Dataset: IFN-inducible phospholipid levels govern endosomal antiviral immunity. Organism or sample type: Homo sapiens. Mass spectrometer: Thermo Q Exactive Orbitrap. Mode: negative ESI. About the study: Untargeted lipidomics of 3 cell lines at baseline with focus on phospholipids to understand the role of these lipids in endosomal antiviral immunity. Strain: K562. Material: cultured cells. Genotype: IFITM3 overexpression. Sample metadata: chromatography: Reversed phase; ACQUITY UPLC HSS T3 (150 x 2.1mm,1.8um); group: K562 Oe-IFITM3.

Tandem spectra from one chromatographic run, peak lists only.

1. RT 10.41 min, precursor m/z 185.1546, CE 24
(59.012,541)|(59.024,168)|(61.987,671)|(82.973,203)|(85.002,173)|(92.075,204)|(103.100,189)|(115.920,718)|(116.928,352)|(135.944,180)|(138.827,197)|(141.091,233)|(141.127,233)|(183.139,261)|(185.154,999)

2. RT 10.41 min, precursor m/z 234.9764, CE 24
(59.013,999)|(191.984,69)|(207.953,48)

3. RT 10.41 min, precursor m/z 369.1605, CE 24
(61.987,999)|(65.532,80)|(72.903,79)|(79.467,74)|(154.645,111)|(271.685,89)|(311.170,301)

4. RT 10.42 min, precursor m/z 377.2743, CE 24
(50.189,719)|(50.545,680)|(70.742,863)|(83.087,783)|(100.042,974)|(107.269,910)|(115.732,893)|(125.095,828)|(155.447,999)|(161.421,964)|(176.593,878)

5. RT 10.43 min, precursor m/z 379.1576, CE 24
(189.198,130)|(231.189,143)|(283.266,999)|(284.269,173)|(297.153,231)|(306.160,168)|(311.170,890)|(312.174,147)

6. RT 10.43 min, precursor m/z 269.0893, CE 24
(59.012,999)|(61.987,116)|(237.872,243)|(267.234,209)

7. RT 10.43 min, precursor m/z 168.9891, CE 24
(59.012,201)|(61.987,854)|(83.024,999)|(115.932,114)|(125.097,129)|(132.867,138)|(168.989,366)

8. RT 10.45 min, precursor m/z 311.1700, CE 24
(177.006,7)|(183.013,18)|(294.258,6)|(309.281,16)|(311.170,999)

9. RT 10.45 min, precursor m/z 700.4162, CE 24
(61.987,999)|(77.897,120)|(92.076,208)|(95.980,126)|(155.144,166)|(311.820,142)|(466.966,160)|(510.890,170)

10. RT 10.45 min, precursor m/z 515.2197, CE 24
(92.072,236)|(92.077,477)|(110.896,197)|(228.984,205)|(374.055,209)|(383.120,999)|(384.123,342)

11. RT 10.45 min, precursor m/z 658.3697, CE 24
(61.987,999)|(73.775,126)|(95.583,149)|(100.918,116)|(200.552,151)|(255.233,137)

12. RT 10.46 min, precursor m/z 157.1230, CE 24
(57.974,45)|(59.012,82)|(89.023,60)|(98.938,80)|(99.925,52)|(100.932,316)|(113.096,54)|(113.925,209)|(115.920,999)|(116.927,50)|(157.123,429)

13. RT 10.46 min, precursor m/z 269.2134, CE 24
(59.013,486)|(61.987,100)|(139.081,98)|(184.805,94)|(267.233,157)|(269.213,999)

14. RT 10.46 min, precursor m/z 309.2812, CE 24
(61.987,210)|(168.924,171)|(309.281,999)

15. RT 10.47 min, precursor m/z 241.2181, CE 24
(50.073,23)|(59.012,79)|(61.987,218)|(78.031,29)|(83.023,33)|(92.074,46)|(157.004,41)|(239.204,44)|(241.218,999)

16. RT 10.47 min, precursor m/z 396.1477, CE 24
(56.939,76)|(60.957,82)|(61.987,358)|(65.040,79)|(92.073,145)|(214.799,89)|(257.177,83)|(300.719,94)|(311.169,999)|(312.173,269)|(339.202,192)|(396.146,115)

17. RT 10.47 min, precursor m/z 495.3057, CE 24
(54.933,247)|(61.987,311)|(75.015,252)|(92.075,438)|(283.266,999)|(284.268,368)|(308.325,424)

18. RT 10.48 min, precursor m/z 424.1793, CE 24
(50.033,143)|(61.987,240)|(116.105,167)|(116.928,195)|(308.943,167)|(339.201,999)|(340.204,465)

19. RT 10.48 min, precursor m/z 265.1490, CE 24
(61.987,323)|(83.024,186)|(96.959,207)|(198.953,152)|(265.148,999)

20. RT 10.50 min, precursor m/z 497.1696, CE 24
(61.987,350)|(62.924,167)|(74.101,195)|(95.063,210)|(128.861,187)|(142.846,197)|(171.983,269)|(188.916,182)|(497.168,999)

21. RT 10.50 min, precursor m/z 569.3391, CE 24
(92.076,385)|(101.043,196)|(122.839,199)|(143.931,232)|(152.041,194)|(176.097,216)|(248.157,211)|(336.139,207)|(355.125,185)|(359.765,197)|(391.234,999)|(405.089,212)|(523.330,370)

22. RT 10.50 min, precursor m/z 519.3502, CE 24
(61.987,437)|(92.077,387)|(271.141,297)|(302.004,332)|(345.927,323)|(421.318,350)|(459.327,999)

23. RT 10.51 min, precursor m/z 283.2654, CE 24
(281.249,30)|(283.265,999)

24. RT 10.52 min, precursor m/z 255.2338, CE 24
(253.218,12)|(255.233,999)

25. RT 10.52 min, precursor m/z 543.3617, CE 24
(52.934,93)|(61.987,522)|(65.933,89)|(83.024,999)|(92.074,200)|(128.939,111)|(240.817,111)|(376.246,113)

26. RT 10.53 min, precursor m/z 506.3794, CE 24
(59.013,999)|(92.073,48)|(209.816,43)|(445.354,65)|(459.327,478)|(460.333,264)

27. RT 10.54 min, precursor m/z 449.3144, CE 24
(50.931,355)|(61.987,999)|(130.998,435)|(137.169,487)|(267.014,482)|(292.337,403)|(298.248,435)|(398.941,500)

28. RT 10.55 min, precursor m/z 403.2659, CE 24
(58.938,216)|(61.987,339)|(92.076,499)|(104.097,247)|(124.047,225)|(144.056,238)|(173.144,220)|(403.264,999)

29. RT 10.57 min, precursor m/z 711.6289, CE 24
(61.987,999)|(110.977,61)|(196.832,63)|(268.289,65)|(638.784,79)|(659.177,85)

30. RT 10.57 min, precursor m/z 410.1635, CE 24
(55.977,73)|(61.987,222)|(151.009,98)|(250.124,91)|(325.186,999)|(326.188,140)|(353.413,107)|(410.161,147)

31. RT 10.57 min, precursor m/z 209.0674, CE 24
(59.068,192)|(61.987,649)|(76.969,498)|(89.925,296)|(91.930,227)|(92.074,247)|(104.852,249)|(109.929,233)|(117.946,242)|(119.962,570)|(160.939,337)|(162.934,362)|(163.952,423)|(177.860,405)|(191.056,376)|(207.013,540)|(209.067,999)

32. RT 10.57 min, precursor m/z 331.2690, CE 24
(71.079,179)|(78.091,149)|(129.994,158)|(140.009,186)|(218.234,162)|(324.249,168)|(331.268,999)

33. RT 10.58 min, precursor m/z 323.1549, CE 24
(116.124,254)|(165.007,269)|(191.056,367)|(255.233,530)|(323.157,999)

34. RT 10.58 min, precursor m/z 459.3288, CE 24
(51.035,22)|(51.038,46)|(59.013,10)|(120.163,10)|(232.895,11)|(444.298,13)|(459.328,999)

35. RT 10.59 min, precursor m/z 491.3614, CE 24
(92.076,970)|(99.020,672)|(139.873,803)|(192.030,767)|(325.189,999)|(331.304,973)|(482.531,792)

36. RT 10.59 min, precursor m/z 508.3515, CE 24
(59.013,496)|(61.987,999)|(125.158,83)|(146.965,91)|(190.178,74)|(308.122,79)|(315.230,84)|(339.204,74)|(403.863,71)|(460.329,107)

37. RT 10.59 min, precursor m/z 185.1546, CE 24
(59.012,260)|(61.987,450)|(88.071,133)|(115.920,532)|(116.928,386)|(141.127,183)|(185.154,999)

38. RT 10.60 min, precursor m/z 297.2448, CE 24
(54.910,123)|(61.987,320)|(128.135,141)|(183.011,194)|(277.867,159)|(297.244,999)

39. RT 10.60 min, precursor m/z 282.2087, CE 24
(61.987,294)|(97.016,343)|(282.209,999)

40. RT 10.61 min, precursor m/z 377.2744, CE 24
(50.843,917)|(59.740,780)|(61.987,839)|(84.675,798)|(90.555,876)|(93.498,999)|(97.171,968)|(257.785,882)|(370.768,850)

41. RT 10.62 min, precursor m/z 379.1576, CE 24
(61.987,157)|(69.906,115)|(70.889,122)|(78.088,137)|(125.154,159)|(137.031,136)|(177.213,138)|(196.187,150)|(283.265,582)|(297.155,418)|(311.169,999)|(312.172,214)

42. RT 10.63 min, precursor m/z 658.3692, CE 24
(61.987,999)|(75.935,97)|(92.074,150)|(214.042,113)|(645.063,146)

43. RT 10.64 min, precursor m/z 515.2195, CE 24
(264.899,213)|(383.120,999)|(384.122,461)|(508.934,218)

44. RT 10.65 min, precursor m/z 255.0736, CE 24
(253.217,999)

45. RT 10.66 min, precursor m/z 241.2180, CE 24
(59.013,84)|(61.987,267)|(92.075,63)|(110.078,33)|(116.063,31)|(225.151,35)|(239.203,39)|(241.218,999)

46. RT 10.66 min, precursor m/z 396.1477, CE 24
(61.987,247)|(83.049,103)|(111.080,226)|(116.891,89)|(168.963,108)|(311.170,999)|(312.173,215)|(339.199,218)

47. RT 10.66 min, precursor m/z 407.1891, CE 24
(61.987,171)|(70.051,165)|(92.076,294)|(103.879,196)|(161.036,189)|(297.180,193)|(325.185,937)|(326.192,249)|(339.200,999)|(340.204,301)

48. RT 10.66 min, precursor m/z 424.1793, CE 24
(61.987,409)|(120.036,130)|(154.963,118)|(164.065,119)|(232.286,118)|(339.201,999)|(340.206,244)|(418.036,134)

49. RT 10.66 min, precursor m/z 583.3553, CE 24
(60.934,197)|(68.051,214)|(104.071,193)|(130.081,207)|(259.831,213)|(301.893,263)|(391.235,999)|(392.238,398)|(533.576,231)

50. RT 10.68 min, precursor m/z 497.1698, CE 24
(60.995,161)|(92.071,195)|(92.076,362)|(94.916,162)|(171.164,181)|(171.985,238)|(193.857,180)|(202.061,194)|(451.738,220)|(455.745,188)|(497.169,999)

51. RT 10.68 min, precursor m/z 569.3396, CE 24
(92.074,272)|(163.188,223)|(328.194,248)|(391.235,999)|(392.237,278)|(399.774,282)|(523.333,351)|(544.543,297)

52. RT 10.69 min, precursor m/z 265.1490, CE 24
(61.987,320)|(88.017,123)|(92.074,207)|(96.959,182)|(260.959,121)|(265.148,999)

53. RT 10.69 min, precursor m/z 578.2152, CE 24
(53.550,132)|(55.192,137)|(61.987,999)|(64.311,165)|(79.046,151)|(81.462,130)|(87.452,132)|(92.077,158)|(99.170,131)|(101.410,138)|(165.585,175)|(379.632,160)

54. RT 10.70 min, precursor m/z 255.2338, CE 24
(253.218,14)|(255.233,999)

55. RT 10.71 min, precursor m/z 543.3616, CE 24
(61.987,370)|(83.024,999)|(101.968,84)|(182.825,90)|(262.991,106)|(300.270,91)|(305.780,112)

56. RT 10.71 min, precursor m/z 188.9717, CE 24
(59.012,189)|(61.987,315)|(92.075,156)|(98.134,73)|(121.028,283)|(143.867,274)|(146.961,83)|(160.976,999)|(187.097,102)|(187.134,91)|(188.972,160)

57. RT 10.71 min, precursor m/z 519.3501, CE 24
(56.926,184)|(61.894,191)|(61.987,341)|(92.077,326)|(132.835,207)|(146.965,266)|(205.788,233)|(403.264,217)|(459.328,999)|(460.331,422)

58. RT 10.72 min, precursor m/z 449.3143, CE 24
(61.987,999)|(64.977,351)|(86.942,324)|(92.074,796)|(101.976,384)|(146.965,480)|(380.357,389)

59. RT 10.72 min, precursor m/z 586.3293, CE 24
(61.987,999)|(206.027,59)|(232.079,54)|(254.889,58)|(255.235,105)|(257.248,50)|(288.682,65)

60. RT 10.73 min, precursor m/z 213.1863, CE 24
(59.013,80)|(61.987,352)|(92.074,86)|(167.873,192)|(168.989,125)|(180.859,88)|(197.992,84)|(199.885,65)|(211.169,103)|(213.186,999)

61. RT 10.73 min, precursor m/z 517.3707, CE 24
(63.903,355)|(92.074,602)|(92.080,452)|(147.105,486)|(152.945,477)|(254.172,483)|(352.707,512)|(517.375,999)

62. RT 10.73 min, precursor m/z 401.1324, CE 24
(53.897,170)|(61.987,336)|(65.932,186)|(269.034,999)

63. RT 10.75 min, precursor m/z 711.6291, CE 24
(61.031,63)|(61.987,999)|(68.063,60)|(104.031,70)|(202.797,62)|(300.839,72)|(349.319,71)

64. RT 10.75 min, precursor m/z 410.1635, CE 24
(61.987,80)|(92.073,105)|(190.172,92)|(325.185,999)|(326.189,126)|(363.070,90)|(391.236,92)

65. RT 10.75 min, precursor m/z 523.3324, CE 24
(50.060,90)|(61.987,999)|(65.981,106)|(104.856,111)|(119.946,115)|(158.136,104)|(204.775,121)|(391.235,619)|(392.241,161)|(471.147,139)

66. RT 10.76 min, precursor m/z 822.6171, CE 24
(61.987,999)|(92.074,98)|(165.962,95)|(434.727,119)|(528.569,125)|(560.624,119)|(610.565,111)

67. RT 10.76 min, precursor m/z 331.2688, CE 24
(167.827,173)|(175.129,148)|(193.242,159)|(331.268,999)

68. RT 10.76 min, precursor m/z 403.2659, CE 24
(61.987,352)|(80.886,178)|(207.154,195)|(269.035,284)|(338.685,179)|(403.263,999)

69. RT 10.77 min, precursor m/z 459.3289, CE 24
(51.038,46)|(59.013,14)|(61.987,12)|(100.109,11)|(154.027,11)|(194.238,12)|(255.221,13)|(283.265,25)|(339.202,14)|(432.291,13)|(442.475,11)|(459.328,999)

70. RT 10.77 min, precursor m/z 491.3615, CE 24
(61.987,441)|(92.075,999)|(103.935,417)|(146.966,587)|(326.969,543)|(400.383,553)

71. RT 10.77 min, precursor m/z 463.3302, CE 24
(59.013,999)|(61.987,428)|(69.878,60)|(92.075,174)|(200.916,69)|(461.338,228)

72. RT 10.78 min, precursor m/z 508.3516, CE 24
(59.013,405)|(61.987,999)|(92.072,160)|(341.827,81)

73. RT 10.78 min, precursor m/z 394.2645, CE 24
(59.013,999)|(60.016,91)|(61.987,439)|(311.169,674)|(312.173,116)|(325.186,542)|(336.364,107)|(352.163,97)|(356.981,94)

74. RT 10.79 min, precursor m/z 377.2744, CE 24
(54.198,679)|(56.851,746)|(61.987,970)|(64.663,742)|(65.294,915)|(65.933,807)|(80.237,765)|(94.348,971)|(209.760,805)|(211.565,999)|(238.360,910)
